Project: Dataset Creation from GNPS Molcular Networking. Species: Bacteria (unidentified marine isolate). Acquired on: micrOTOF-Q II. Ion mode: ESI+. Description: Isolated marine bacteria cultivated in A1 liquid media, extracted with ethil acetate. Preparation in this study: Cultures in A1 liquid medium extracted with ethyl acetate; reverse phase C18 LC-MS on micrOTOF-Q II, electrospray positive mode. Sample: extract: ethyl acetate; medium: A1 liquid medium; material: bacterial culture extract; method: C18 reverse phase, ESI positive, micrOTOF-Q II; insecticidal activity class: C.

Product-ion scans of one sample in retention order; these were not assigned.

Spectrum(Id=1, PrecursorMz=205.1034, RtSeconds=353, msms=[(203.1472,2),(176.0736,2),(159.0854,1),(148.0770,3),(147.0714,2),(133.0828,3),(132.0766,14),(131.0473,13),(130.0485,4),(128.0382,2),(121.0847,6),(120.0775,92),(119.0566,2),(117.0665,4),(116.0498,3),(115.0597,8),(114.0447,17),(113.0397,2),(108.0435,2),(106.0675,4),(105.0663,15),(104.0566,13),(103.0513,100),(102.0481,6),(101.0413,3),(98.0641,2),(93.0575,2),(91.0514,28)])

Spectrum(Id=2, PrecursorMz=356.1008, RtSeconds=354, msms=[(356.1023,63),(354.1421,16),(340.0786,10),(338.1487,13),(337.1371,14),(336.1714,18),(327.1161,11),(325.1083,14),(323.2504,12),(323.0960,17),(321.2203,11),(320.1195,11),(298.1661,10),(298.0664,11),(297.0927,21),(296.0802,100),(287.0149,18),(281.1233,13),(271.0970,10),(248.1735,10),(211.0684,10),(165.0941,11),(137.0660,11),(136.0629,43),(130.0630,44),(117.0549,10),(111.0776,12),(105.0255,10)])

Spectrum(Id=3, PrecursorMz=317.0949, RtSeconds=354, msms=[(315.1412,14),(302.0559,3),(301.0848,2),(300.1459,3),(299.0911,5),(298.2028,3),(298.1026,2),(297.1100,3),(286.0586,3),(283.0013,2),(282.0977,3),(258.0420,2),(193.1468,2),(182.0789,3),(158.0689,3),(149.0666,3),(133.0422,3),(130.0672,9),(121.0453,3),(120.0454,3),(107.0714,3),(104.0542,3),(103.0815,6),(102.0885,100),(97.0276,4),(96.0730,3),(94.0112,3),(81.0733,3)])

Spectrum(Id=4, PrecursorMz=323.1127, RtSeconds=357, msms=[(321.1396,57),(307.1128,63),(306.1167,54),(305.1200,37),(304.1075,69),(263.0727,35),(260.0981,72),(253.1190,30),(164.0652,33),(151.0492,30),(147.0961,67),(145.0908,44),(136.0572,33),(135.1032,47),(132.0678,40),(130.0621,100),(128.0316,43),(122.0323,52),(121.0965,41),(120.0411,34),(119.0628,39),(118.0674,31),(116.0866,37),(113.0781,42),(107.0493,71),(104.0457,38),(99.0600,31),(95.0607,56)])

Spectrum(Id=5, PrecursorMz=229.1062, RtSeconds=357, msms=[(211.0747,11),(185.0536,8),(183.1021,11),(182.0872,50),(181.0833,29),(169.0735,7),(167.1021,9),(155.0653,10),(154.0655,83),(137.1017,13),(136.0924,14),(132.0753,14),(130.0623,49),(129.0586,17),(128.0698,15),(124.0777,8),(122.0782,16),(121.0088,8),(117.0527,9),(115.0521,100),(114.0860,8),(111.0661,9),(109.0963,8),(107.0457,11),(106.0669,8),(103.0732,18),(100.0754,10),(89.0328,18)])

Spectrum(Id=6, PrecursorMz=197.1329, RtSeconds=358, msms=[(180.1073,3),(170.1382,8),(169.1325,9),(154.0736,12),(153.1386,3),(153.0636,3),(142.1449,3),(141.1417,14),(136.1060,2),(126.0715,4),(125.1129,11),(124.1092,80),(114.0794,2),(113.0717,3),(112.0254,6),(110.0564,6),(109.0736,9),(108.0764,9),(106.0596,3),(103.0486,3),(101.0765,4),(100.0731,33),(99.0630,14),(98.0564,100),(97.0664,8),(96.0773,4),(95.0443,3),(94.0654,6)])

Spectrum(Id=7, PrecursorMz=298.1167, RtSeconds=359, msms=[(298.1210,100),(296.1306,3),(284.0794,3),(282.0972,5),(281.1053,21),(280.0771,3),(279.1205,6),(275.1039,3),(270.1389,4),(263.0591,3),(256.1160,3),(254.0766,3),(253.0997,11),(196.0949,2),(182.0820,6),(155.0712,4),(145.0778,3),(130.0637,10),(128.0496,3),(122.0341,3),(116.0591,2),(115.0570,2),(110.0442,2),(106.0635,3),(105.0257,3),(96.0784,3),(95.0428,3),(91.0622,3)])

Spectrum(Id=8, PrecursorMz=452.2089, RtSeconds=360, msms=[(452.2128,79),(450.1683,28),(435.1736,6),(434.1806,6),(433.1506,7),(420.2295,8),(345.1055,6),(344.1221,6),(326.1730,7),(325.0861,6),(323.1640,6),(322.1815,8),(321.1989,6),(320.1733,100),(316.0757,9),(304.0840,5),(301.1286,5),(289.0868,6),(288.1534,19),(267.0882,12),(265.0670,6),(253.1221,7),(159.0896,5),(144.0841,7),(142.0451,6),(107.0930,13),(93.0638,10),(91.0547,6)])

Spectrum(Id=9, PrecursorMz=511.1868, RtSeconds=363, msms=[(511.1866,100),(509.2229,10),(508.2162,10),(493.1544,8),(483.1601,7),(482.1729,13),(481.2067,8),(454.0473,7),(449.1420,9),(424.1458,7),(418.1662,9),(380.2725,11),(380.1449,29),(379.1565,51),(368.1056,7),(349.1039,7),(318.0901,12),(297.0661,7),(296.0405,25),(295.1244,12),(285.0938,11),(284.0579,7),(270.0746,7),(269.0624,9),(266.0519,7),(261.1214,7),(111.0952,7),(91.0573,8)])

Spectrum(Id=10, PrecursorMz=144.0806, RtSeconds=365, msms=[(144.0827,53),(115.9673,9),(115.0570,63),(113.0329,100),(112.0267,53),(98.0025,38)])

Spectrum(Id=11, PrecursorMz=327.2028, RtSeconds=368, msms=[(325.1367,90),(324.1555,23),(311.1614,49),(310.2194,24),(310.0934,53),(309.0804,27),(308.1258,36),(307.0808,38),(300.1272,31),(296.0710,24),(295.1677,32),(294.1162,26),(292.1222,27),(287.1265,25),(283.0783,43),(267.1168,36),(152.0698,31),(147.0704,100),(144.0482,25),(131.0553,31),(130.0585,60),(129.9941,29),(129.0526,22),(126.0320,44),(120.0764,91),(113.0582,22),(104.0451,47),(98.0587,23)])

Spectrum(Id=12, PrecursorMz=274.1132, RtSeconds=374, msms=[(274.1141,36),(272.1742,23),(262.0789,9),(258.0823,11),(257.2482,12),(256.0921,41),(255.1096,51),(233.9805,16),(165.0372,11),(134.0582,10),(132.0338,18),(131.0730,29),(130.0632,100),(127.9555,6),(123.0624,16),(121.0035,13),(119.0386,16),(117.0781,19),(115.0560,50),(110.0246,16),(109.0726,19),(106.0559,20),(104.0468,20),(103.0486,26),(99.0925,10),(96.0504,13),(94.0583,12),(92.0559,10)])

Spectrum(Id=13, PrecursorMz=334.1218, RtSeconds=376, msms=[(332.1386,20),(317.1209,8),(303.1081,7),(300.1419,6),(298.1214,7),(292.1721,6),(289.0956,9),(285.1220,5),(275.1310,7),(271.1277,13),(270.1268,100),(218.0683,7),(164.1191,6),(158.0496,8),(154.0450,5),(140.0205,5),(137.0717,7),(130.0796,7),(124.0833,7),(121.0656,5),(120.0683,5),(115.0589,23),(113.0319,34),(111.0632,11),(108.0564,7),(105.0546,6),(103.0715,6),(100.0800,7)])

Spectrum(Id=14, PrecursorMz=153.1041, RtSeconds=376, msms=[(136.0999,32),(135.0871,67),(134.0578,35),(123.0842,31),(121.0721,31),(120.0669,78),(108.0789,52),(107.0669,58),(106.0717,32),(105.0410,37),(95.0522,100),(94.0234,47),(93.0531,37)])

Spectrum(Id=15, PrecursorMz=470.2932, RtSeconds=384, msms=[(468.2040,3),(455.0884,2),(399.8620,2),(340.1430,7),(338.1871,4),(338.1146,3),(293.1001,4),(291.2388,3),(243.1395,3),(227.1377,15),(217.1042,2),(199.0828,4),(181.0759,6),(157.0661,2),(153.1419,7),(142.0521,3),(136.1432,4),(133.0839,2),(132.0721,4),(131.0648,7),(130.0629,100),(126.1234,5),(125.1588,2),(124.1077,11),(115.0776,3),(114.0602,13),(111.0965,6),(86.0962,3)])

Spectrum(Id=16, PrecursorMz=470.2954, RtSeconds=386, msms=[(452.1696,5),(440.1052,5),(353.8296,5),(344.1325,5),(340.1417,8),(339.1143,4),(338.1035,5),(336.1251,6),(244.1055,11),(227.1339,10),(199.0907,5),(181.0767,11),(169.0786,5),(153.1427,12),(136.1020,5),(132.0831,8),(131.0686,12),(130.0631,100),(126.1222,7),(125.9867,4),(124.1047,22),(114.0777,9),(110.0915,7),(108.0425,6),(107.9842,6),(99.0532,8),(97.0652,11),(95.0573,5)])

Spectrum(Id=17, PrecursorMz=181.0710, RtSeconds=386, msms=[(152.1005,1),(145.0665,2),(136.0735,2),(132.0931,2),(129.0488,3),(127.0533,2),(126.0474,3),(125.0714,2),(123.0662,3),(122.0645,12),(121.0623,100),(120.9254,1),(119.0487,3),(117.0586,1),(115.0664,2),(113.9642,1),(110.0559,3),(107.0866,2),(104.0641,4),(103.0522,37),(102.0454,3),(95.0544,2),(94.0555,8),(93.0633,4),(92.0512,3),(91.0496,15)])

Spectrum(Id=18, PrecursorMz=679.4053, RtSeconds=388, msms=[(641.1450,44),(636.2306,32),(549.1632,34),(456.2828,36),(455.1591,82),(454.2534,44),(453.2612,100),(452.0744,48),(451.0912,38),(434.1239,32),(412.1473,48),(410.2124,28),(403.1103,32),(394.0368,36),(393.1817,34),(385.0991,30),(378.9940,38),(366.1139,53),(363.6795,36),(304.0717,31),(303.1270,29),(300.1419,40),(299.0487,34),(283.0579,30),(281.0753,32),(255.0807,28),(122.0599,28),(87.0924,28)])

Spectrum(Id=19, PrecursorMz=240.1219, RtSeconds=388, msms=[(240.1188,10),(182.0757,6),(181.0779,31),(180.0646,4),(179.0668,5),(169.0809,9),(168.0857,5),(156.0632,5),(155.0631,63),(154.0690,100),(153.0553,14),(146.0596,10),(145.0641,10),(142.0671,8),(136.0717,7),(132.0561,4),(129.0590,8),(128.0515,18),(127.0511,35),(126.0585,5),(121.0651,5),(119.0439,6),(117.0539,7),(115.0505,40),(108.0430,7),(104.0475,6),(103.0500,4),(91.0481,9)])

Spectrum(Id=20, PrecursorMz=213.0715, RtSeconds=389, msms=[(186.0668,2),(185.0778,10),(169.0775,3),(167.0597,7),(166.0556,5),(153.0928,3),(142.0333,2),(141.0576,13),(140.0496,100),(139.0443,3),(138.0236,4),(136.0783,2),(134.0599,2),(129.0509,3),(128.0625,3),(126.0327,3),(124.0191,2),(123.0180,3),(116.0515,8),(115.0559,22),(114.0321,20),(113.0363,36),(112.0242,2),(108.0574,2),(103.0510,8),(98.0555,5),(97.0698,3),(88.0268,2)])

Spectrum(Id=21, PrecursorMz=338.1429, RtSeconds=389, msms=[(336.1433,27),(323.1127,16),(322.1457,11),(311.1775,9),(303.1103,16),(295.1581,11),(294.0567,11),(279.1099,15),(278.0957,10),(277.0952,9),(276.0966,10),(275.0699,9),(266.1225,10),(260.0988,15),(165.0873,12),(152.9874,11),(149.0712,13),(136.0609,100),(124.0802,10),(119.0279,9),(118.0647,10),(113.0158,16),(112.1144,9),(107.0688,11),(102.9928,10),(95.0852,11),(95.0174,14),(94.0329,17)])

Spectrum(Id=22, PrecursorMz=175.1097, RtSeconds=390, msms=[(158.0496,13),(147.0538,14),(145.0854,10),(131.0598,13),(130.1663,3),(130.0650,87),(120.0857,6),(116.0850,10),(103.0500,100),(102.0369,19),(100.0690,9),(99.0732,5),(96.0376,14)])

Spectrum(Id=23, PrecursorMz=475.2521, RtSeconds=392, msms=[(473.1082,38),(460.1762,38),(458.1408,66),(401.1677,46),(345.1829,51),(343.1252,38),(341.1221,84),(335.0278,38),(319.0930,63),(307.0871,38),(306.1312,40),(305.1295,37),(301.1287,56),(292.1174,50),(289.0964,81),(271.0058,38),(269.0441,37),(263.0715,38),(249.1279,41),(136.0568,89),(132.0462,49),(130.0411,100),(123.0792,38),(118.0608,51),(111.0452,38),(106.0819,42),(95.0680,41),(95.0077,49)])

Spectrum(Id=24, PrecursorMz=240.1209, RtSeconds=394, msms=[(198.1046,3),(182.0796,6),(181.0783,40),(180.0687,3),(179.0650,3),(170.0587,2),(169.0801,3),(168.0689,2),(156.0649,6),(155.0636,53),(154.0665,100),(153.0588,10),(146.0618,9),(145.0644,8),(143.0717,2),(142.0454,2),(141.0554,2),(140.0529,1),(130.0690,4),(129.0498,3),(128.0474,22),(127.0529,17),(126.0452,5),(121.0636,2),(120.0733,1),(117.0541,4),(115.0535,8),(103.0512,4)])

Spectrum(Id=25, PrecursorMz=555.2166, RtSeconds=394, msms=[(555.2213,26),(553.2003,3),(525.2038,2),(423.1919,1),(410.1213,1),(382.1510,2),(381.1357,2),(380.1399,2),(357.2532,1),(351.1492,3),(350.1462,13),(348.1272,6),(345.0654,2),(333.1098,1),(328.0475,3),(314.1063,2),(311.1059,2),(304.1436,2),(298.1981,2),(298.0918,1),(292.0966,2),(290.1333,3),(289.1245,12),(288.1232,100),(286.1123,1),(270.1058,6),(268.0977,2),(96.0339,1)])

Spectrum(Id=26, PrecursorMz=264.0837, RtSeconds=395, msms=[(262.1006,61),(255.7388,24),(247.0784,31),(246.0729,35),(159.0710,17),(158.0684,26),(147.0633,36),(146.0638,37),(136.0340,15),(133.0567,20),(132.9105,15),(132.0826,47),(131.0715,18),(130.0657,100),(129.0582,14),(126.0305,24),(117.0572,29),(116.0579,36),(115.0526,53),(109.0522,27),(107.0453,37),(106.0662,47),(104.0491,93),(103.0478,64),(95.0527,16),(93.0577,32),(91.0483,34),(69.9838,14)])

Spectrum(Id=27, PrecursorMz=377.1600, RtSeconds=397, msms=[(377.1601,100),(375.1292,9),(361.1142,4),(360.1571,4),(359.1621,5),(358.1146,6),(343.1256,5),(339.1022,6),(333.3146,4),(332.0879,4),(331.1600,5),(330.1433,3),(329.1186,4),(323.1947,5),(315.1075,4),(295.0762,3),(283.1206,6),(264.0630,3),(261.1333,3),(194.9452,3),(155.0975,3),(146.0918,6),(129.0645,3),(126.0624,4),(120.0751,5),(107.0434,4),(103.0499,3),(95.0554,3)])

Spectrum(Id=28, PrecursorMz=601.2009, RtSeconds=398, msms=[(601.2001,46),(599.3879,14),(599.2479,8),(442.0638,5),(418.1039,4),(396.1370,10),(395.1254,4),(381.1273,4),(377.0650,5),(376.1254,6),(374.9946,5),(370.1089,4),(360.0826,4),(338.1210,7),(333.0872,6),(331.0795,4),(325.0298,5),(298.1411,5),(296.1047,5),(289.1254,39),(288.1240,100),(270.1110,11),(253.1062,5),(146.0802,4),(136.1007,5),(123.0730,5),(120.0388,4),(44.9802,5)])

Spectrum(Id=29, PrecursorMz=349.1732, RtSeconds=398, msms=[(347.1767,59),(333.2970,42),(333.0657,42),(332.0649,42),(330.1325,39),(329.1303,38),(316.1048,77),(314.2145,39),(307.1470,56),(299.1315,43),(298.0562,41),(284.1590,49),(280.1063,100),(276.0921,46),(275.1247,40),(267.9652,56),(259.0906,60),(253.1029,46),(173.1147,49),(159.0944,44),(151.0692,42),(147.0905,79),(132.0645,56),(130.0593,38),(123.0740,75),(119.0550,42),(98.0566,76),(96.0389,74)])

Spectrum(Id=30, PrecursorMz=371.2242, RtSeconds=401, msms=[(369.1611,100),(355.1302,23),(352.0854,25),(351.1308,25),(341.1462,31),(340.0950,33),(339.1036,37),(336.1005,29),(333.1767,31),(331.1145,27),(328.2960,36),(325.1229,26),(310.1264,40),(309.2155,27),(304.6756,27),(294.2271,30),(287.1628,30),(283.1722,21),(282.1624,25),(279.1166,25),(264.1144,31),(263.1339,23),(220.0797,22),(161.0822,26),(144.0489,23),(135.0990,23),(123.0734,71),(96.0636,21)])

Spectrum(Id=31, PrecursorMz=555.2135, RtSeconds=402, msms=[(555.2132,55),(553.1965,4),(539.1661,3),(493.1890,5),(423.1509,7),(407.1391,5),(380.1596,6),(379.1593,15),(377.1986,2),(361.1465,2),(351.1699,2),(350.1400,17),(348.1280,8),(320.0983,3),(300.1118,2),(298.1200,5),(293.0937,3),(290.1438,5),(289.1221,26),(288.1230,100),(275.1413,3),(270.1328,3),(269.0966,2),(268.0930,3),(266.1095,2),(261.1103,3),(132.0813,3),(115.0675,3)])

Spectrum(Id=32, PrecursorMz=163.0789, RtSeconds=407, msms=[(132.0759,7),(131.0636,10),(120.0757,9),(120.0045,4),(117.0440,3),(115.0517,8),(105.0668,100),(103.0491,12),(94.0699,10)])

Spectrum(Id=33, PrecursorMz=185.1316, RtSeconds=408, msms=[(141.1304,55),(128.0518,37),(115.0510,11),(114.0912,44),(112.1035,100),(104.0654,46),(103.0483,25),(100.0749,37),(99.0700,36),(97.0090,36)])

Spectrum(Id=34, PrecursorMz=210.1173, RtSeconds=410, msms=[(168.0888,1),(153.0818,2),(152.0811,15),(151.0758,93),(150.0795,1),(140.0469,2),(136.0548,12),(123.0823,3),(121.0589,1),(120.0519,9),(119.0474,77),(118.0386,2),(117.0534,1),(115.0530,9),(114.0864,1),(108.0575,15),(107.0487,21),(106.0688,1),(105.0714,2),(104.0506,1),(103.0538,2),(102.0459,1),(98.0548,3),(95.0458,16),(93.0583,1),(92.0550,11),(91.0510,100)])

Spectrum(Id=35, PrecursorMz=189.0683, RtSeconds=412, msms=[(131.0583,17),(128.0420,8),(125.0127,4),(119.0419,10),(118.0511,11),(117.0588,15),(116.0465,100),(115.0530,24),(111.0550,9),(104.0368,11),(102.0571,18),(98.0117,21),(97.0566,12),(95.0783,8),(89.0325,73),(88.9733,12),(57.0546,5)])

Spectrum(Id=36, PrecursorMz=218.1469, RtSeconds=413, msms=[(163.0975,4),(162.0733,4),(151.0827,7),(150.0803,100),(146.0861,2),(145.0859,3),(144.1037,4),(135.0480,11),(134.0599,2),(133.0481,7),(131.0771,2),(130.0595,2),(129.0653,3),(128.0340,2),(127.0405,4),(126.0383,13),(123.0635,21),(115.0514,3),(113.0334,5),(112.0162,4),(109.0485,21),(108.0450,41),(106.0423,14),(105.0581,4),(100.0250,4),(99.0275,3),(96.0519,9),(94.0338,6)])

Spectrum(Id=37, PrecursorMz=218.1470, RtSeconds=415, msms=[(163.0810,1),(162.0777,2),(151.0873,5),(150.0790,100),(143.0521,1),(135.0550,5),(133.0520,10),(130.0644,3),(126.0368,2),(124.0734,2),(123.0661,16),(121.0489,1),(119.0326,2),(116.0463,1),(109.0507,10),(108.0438,45),(107.0398,3),(106.0403,5),(103.0544,1),(97.0527,2),(96.0524,7),(92.0211,3)])

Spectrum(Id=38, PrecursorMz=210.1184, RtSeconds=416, msms=[(152.0762,8),(151.0758,100),(140.0443,2),(137.0698,2),(136.0509,9),(135.0400,1),(123.0749,2),(122.0645,2),(120.0534,5),(119.0478,72),(118.0441,2),(115.0504,8),(109.0658,1),(108.0582,8),(107.0486,18),(105.0641,4),(103.0496,4),(96.0526,1),(95.0461,18),(94.0358,3),(92.0552,11),(91.0509,93),(89.0350,2)])

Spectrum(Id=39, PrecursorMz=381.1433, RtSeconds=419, msms=[(381.1436,100),(379.1269,13),(364.1099,4),(363.1357,19),(362.1030,6),(358.7885,4),(346.0789,4),(337.1600,4),(335.1417,4),(319.0995,6),(318.0969,4),(311.1261,4),(305.0890,4),(268.0948,4),(259.1205,4),(162.0817,7),(151.0802,8),(150.0780,70),(146.0614,4),(143.0683,3),(133.0509,5),(130.0622,4),(123.0610,9),(109.0531,10),(108.0588,6),(107.0474,4),(106.0352,6),(105.0672,6)])

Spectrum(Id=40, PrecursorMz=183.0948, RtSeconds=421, msms=[(183.0950,10),(168.0662,1),(155.0651,1),(154.0681,2),(142.0645,2),(141.0566,5),(140.0497,6),(132.0576,1),(128.0589,3),(117.0579,2),(116.0555,14),(115.0538,100),(114.0436,5),(113.0386,3),(89.0334,2)])

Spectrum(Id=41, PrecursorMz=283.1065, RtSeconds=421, msms=[(281.1294,8),(267.1084,100),(266.0460,7),(265.1342,14),(263.0928,4),(260.0903,4),(256.1391,5),(256.0680,4),(207.1001,4),(186.0775,5),(183.0936,4),(151.0921,4),(150.0638,5),(140.0581,6),(139.0772,5),(129.0567,6),(122.0562,5),(117.0471,6),(115.0662,11),(112.0617,4),(111.9736,5),(109.1062,6),(108.0560,7),(104.0445,5),(102.0568,5),(96.0775,5),(95.0799,5),(91.0475,5)])

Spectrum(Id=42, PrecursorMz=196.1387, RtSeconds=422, msms=[(160.0732,5),(155.0708,3),(144.0797,7),(140.0441,1),(135.0322,5),(134.1550,2),(134.0589,5),(130.0650,6),(124.0614,2),(123.0610,15),(122.0628,76),(121.9869,1),(120.0786,5),(110.0527,4),(109.1003,8),(109.0477,7),(108.0570,7),(106.0631,13),(102.0424,6),(96.0411,9),(95.0637,6),(94.8812,1),(94.0603,100),(93.0520,34)])

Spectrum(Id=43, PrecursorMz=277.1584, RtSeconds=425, msms=[(275.1534,3),(261.1219,5),(258.0725,13),(170.1085,3),(147.0809,4),(144.0552,6),(138.9693,3),(136.0730,17),(134.0761,3),(130.0788,4),(128.0694,5),(123.0794,3),(121.0527,6),(120.0497,3),(119.0529,6),(116.0511,3),(115.0541,4),(114.0848,6),(113.0285,3),(110.0772,3),(109.0690,5),(108.0485,4),(107.0474,100),(105.0580,4),(98.0095,4),(97.0618,3),(92.0535,4),(91.0498,31)])

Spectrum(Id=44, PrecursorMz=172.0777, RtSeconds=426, msms=[(172.0787,8),(161.0400,1),(156.0499,1),(152.0950,2),(148.0259,1),(145.0698,1),(144.0503,1),(131.0632,1),(130.0616,14),(129.0530,35),(128.0490,19),(126.0355,3),(118.0335,1),(115.0555,5),(113.0290,1),(111.0005,2),(106.0612,2),(105.0492,2),(104.0424,2),(103.1402,1),(103.0462,22),(102.0441,100),(101.0362,2)])

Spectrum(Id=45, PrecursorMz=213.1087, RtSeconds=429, msms=[(196.0998,1),(195.0960,5),(168.0755,1),(167.0715,3),(166.0623,1),(155.0632,1),(142.0633,2),(141.0551,5),(140.0503,18),(117.0573,2),(116.0561,12),(115.0535,100),(114.0369,1),(113.0354,3),(89.0358,1)])

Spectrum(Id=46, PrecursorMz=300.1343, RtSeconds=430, msms=[(300.1305,54),(298.1355,9),(288.0801,3),(284.1208,9),(283.1161,54),(282.1213,100),(272.1331,7),(264.0959,3),(254.1214,6),(175.0827,4),(167.0560,4),(158.0688,4),(157.0699,4),(155.0786,3),(146.0645,3),(144.0767,4),(132.0437,23),(131.0690,5),(130.0684,28),(128.0667,4),(120.0801,8),(118.0555,5),(115.0581,5),(114.0515,4),(113.0639,7),(106.0609,5),(104.0477,3),(103.0476,6)])

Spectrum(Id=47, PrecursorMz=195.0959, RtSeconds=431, msms=[(169.0726,7),(168.1042,9),(163.0794,7),(155.0683,7),(152.1198,6),(141.0532,11),(140.0422,7),(139.0515,6),(135.0773,9),(133.9986,10),(123.0728,6),(122.0618,16),(118.0422,11),(117.0424,17),(116.0555,20),(115.0533,100),(114.0272,7),(113.0312,7),(108.0584,7),(107.0433,14),(106.0668,7),(104.0494,8),(103.0503,13),(102.0407,5),(99.0037,9),(96.0877,9),(96.0441,12),(90.0362,6)])

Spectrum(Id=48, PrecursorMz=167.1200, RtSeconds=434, msms=[(149.1305,47),(141.0399,40),(139.0529,32),(137.1066,100),(133.0729,22),(126.0506,51),(123.0853,39),(122.0794,38),(120.9453,5),(119.0573,43),(118.0541,25),(117.0626,24),(116.8456,9),(116.0466,72),(115.0572,62),(114.9671,13),(114.0513,29),(109.0627,17),(108.0620,34),(107.0749,91),(106.0618,41),(95.0560,34),(94.0628,36),(93.0652,36)])

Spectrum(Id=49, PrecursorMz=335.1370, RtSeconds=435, msms=[(335.1383,39),(333.1374,5),(319.2808,4),(319.1053,5),(318.0906,4),(317.1323,3),(305.1139,3),(301.0945,4),(289.1043,4),(283.1161,3),(277.1491,3),(276.1054,15),(271.1148,5),(159.0667,8),(158.0607,29),(154.0623,3),(145.0703,3),(144.0677,3),(132.0661,6),(131.0617,14),(130.0658,100),(122.0763,4),(120.0460,8),(119.0606,5),(118.0639,12),(115.0502,5),(105.0722,4),(103.0532,13)])

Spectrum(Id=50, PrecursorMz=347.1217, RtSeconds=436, msms=[(345.1364,86),(329.1384,57),(317.0963,43),(315.1335,38),(314.1400,48),(312.1205,56),(311.1093,29),(302.0934,27),(301.1194,92),(287.1019,100),(275.0978,28),(272.1789,34),(269.0818,50),(268.1164,36),(266.1602,30),(257.0931,26),(224.0906,31),(170.1192,34),(165.0739,37),(154.0904,31),(151.0719,26),(139.0676,28),(136.0386,26),(132.0841,37),(130.0627,69),(126.1310,37),(111.9914,32),(98.0571,34)])

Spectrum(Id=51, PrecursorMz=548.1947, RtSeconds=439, msms=[(546.3492,33),(546.2366,46),(531.1506,35),(468.0737,34),(417.1465,36),(378.1539,32),(350.0626,34),(339.0873,49),(330.1413,31),(328.1663,46),(326.0867,31),(319.1440,40),(317.1018,32),(315.0548,32),(312.1269,47),(307.1039,40),(298.1564,38),(295.0558,32),(293.0167,33),(291.2481,89),(288.0766,41),(287.0807,35),(286.0920,100),(284.1153,35),(282.0860,32),(271.1023,46),(261.1237,92),(120.0735,66)])
